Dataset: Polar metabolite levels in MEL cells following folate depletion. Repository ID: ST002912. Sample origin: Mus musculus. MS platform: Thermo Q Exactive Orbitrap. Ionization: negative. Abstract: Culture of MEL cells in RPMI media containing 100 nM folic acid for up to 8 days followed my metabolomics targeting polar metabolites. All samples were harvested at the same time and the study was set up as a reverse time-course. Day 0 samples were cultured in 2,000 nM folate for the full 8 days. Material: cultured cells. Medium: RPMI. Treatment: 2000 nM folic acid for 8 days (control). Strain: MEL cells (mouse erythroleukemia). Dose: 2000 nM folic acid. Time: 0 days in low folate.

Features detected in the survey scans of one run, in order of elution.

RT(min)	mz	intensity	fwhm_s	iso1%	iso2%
12.06	269.213	3.1e4	9	-	-
12.06	515.927	2.9e4	7	-	-
12.10	501.936	2.4e5	12	-	-
12.10	111.020	1.9e5	19	-	-
12.10	535.885	1.9e5	14	-	-
12.10	267.439	1.7e5	14	-	-
12.10	229.047	1.6e5	14	-	-
12.10	526.912	1.2e5	16	-	-
12.10	158.926	1.1e5	28	-	-
12.10	89.992	1.1e5	12	-	-
12.10	440.943	1.0e5	14	-	-
12.10	269.943	9.8e4	12	-	-
12.10	542.929	8.5e4	14	-	-
12.10	314.947	8.1e4	12	-	-
12.10	348.918	7.3e4	14	-	-
12.10	74.994	6.8e4	26	-	-
12.10	522.942	5.7e4	14	-	-
12.10	505.433	5.4e4	6	-	-
12.10	184.962	5.4e4	213	-	-
12.10	94.965	5.3e4	40	-	-
12.10	393.050	5.3e4	58	-	-
12.10	560.941	5.2e4	9	-	-
12.10	268.956	4.6e4	9	-	-
12.10	90.993	3.7e4	12	-	-
12.10	257.968	3.7e4	12	-	-
12.10	239.141	3.7e4	16	-	-
12.10	211.098	3.4e4	12	-	-
12.10	509.423	3.3e4	9	-	-
12.10	441.182	2.9e4	9	-	-
12.14	415.957	5.5e5	14	-	-
12.14	414.973	2.1e5	23	-	-
12.14	116.983	1.2e5	26	-	-
12.14	232.011	1.1e5	28	-	-
12.14	437.927	9.4e4	16	-	-
12.14	429.950	8.9e4	12	-	-
12.14	362.052	7.6e4	16	-	-
12.14	281.249	6.8e4	137	-	-
12.14	218.459	6.4e4	16	-	-
12.14	163.062	4.6e4	16	-	-
12.14	372.985	4.3e4	12	-	-
12.14	123.057	4.2e4	14	-	-
12.14	164.940	4.2e4	14	-	-
12.14	200.987	4.1e4	14	-	-
12.14	127.015	4.0e4	14	-	-
12.14	253.463	4.0e4	12	-	-
12.14	99.020	3.9e4	12	-	-
12.14	502.437	3.8e4	10	-	-
12.14	361.975	3.5e4	12	-	-
12.14	134.961	3.1e4	12	-	-
12.14	564.955	3.0e4	9	-	-
12.18	174.938	2.2e5	14	-	-
12.18	302.967	1.8e5	12	-	-
12.18	264.943	1.5e5	12	-	-
12.18	421.961	1.2e5	12	-	-
12.18	282.954	1.2e5	14	-	-
12.18	304.983	1.1e5	14	-	-
12.18	398.957	1.1e5	14	-	-
12.18	306.999	1.1e5	12	-	-
12.18	115.040	9.9e4	468	-	-
12.18	252.915	9.8e4	9	-	-
12.18	335.990	9.6e4	19	-	-
12.18	348.904	5.6e4	9	-	-
12.18	151.052	4.3e4	40	-	-
12.18	185.119	4.1e4	69	-	-
12.18	420.997	4.1e4	9	-	-
12.18	169.088	2.4e4	14	-	-
12.22	259.023	5.3e5	19	-	-
12.22	290.969	4.0e5	16	-	-
12.22	376.937	2.0e5	19	-	-
12.22	138.971	1.7e5	19	-	-
12.22	169.493	1.3e5	19	-	-
12.22	678.991	1.3e5	14	-	-
12.22	194.937	9.4e4	12	-	-
12.22	241.012	9.3e4	16	-	-
12.22	211.002	6.3e4	12	-	-
12.22	380.959	6.1e4	14	-	-
12.22	226.182	4.2e4	51	-	-
12.22	164.036	4.1e4	12	-	-
12.22	84.749	3.1e4	12	-	-
12.22	338.783	2.9e4	9	-	-
12.25	436.958	5.2e5	12	-	-
12.25	196.924	3.0e5	12	-	-
12.25	98.956	2.8e5	14	-	-
12.25	118.942	2.8e5	16	-	-
12.25	216.910	1.2e5	12	-	-
12.25	458.939	1.1e5	14	-	-
12.25	363.036	5.6e4	9	-	-
12.25	158.127	3.6e4	28	-	-
12.25	360.961	3.6e4	9	-	-
12.25	117.056	3.5e4	9	-	-
12.29	85.030	4.2e5	14	-	-
12.29	375.039	2.7e5	19	-	-
12.29	391.034	2.4e5	12	-	-
12.29	152.918	2.1e5	14	-	-
12.29	190.933	1.5e5	26	-	-
12.29	190.950	1.2e5	14	-	-
12.29	463.005	1.0e5	12	-	-
12.29	264.953	9.8e4	33	-	-
12.29	296.991	8.4e4	28	-	-
12.29	409.045	8.2e4	14	-	-
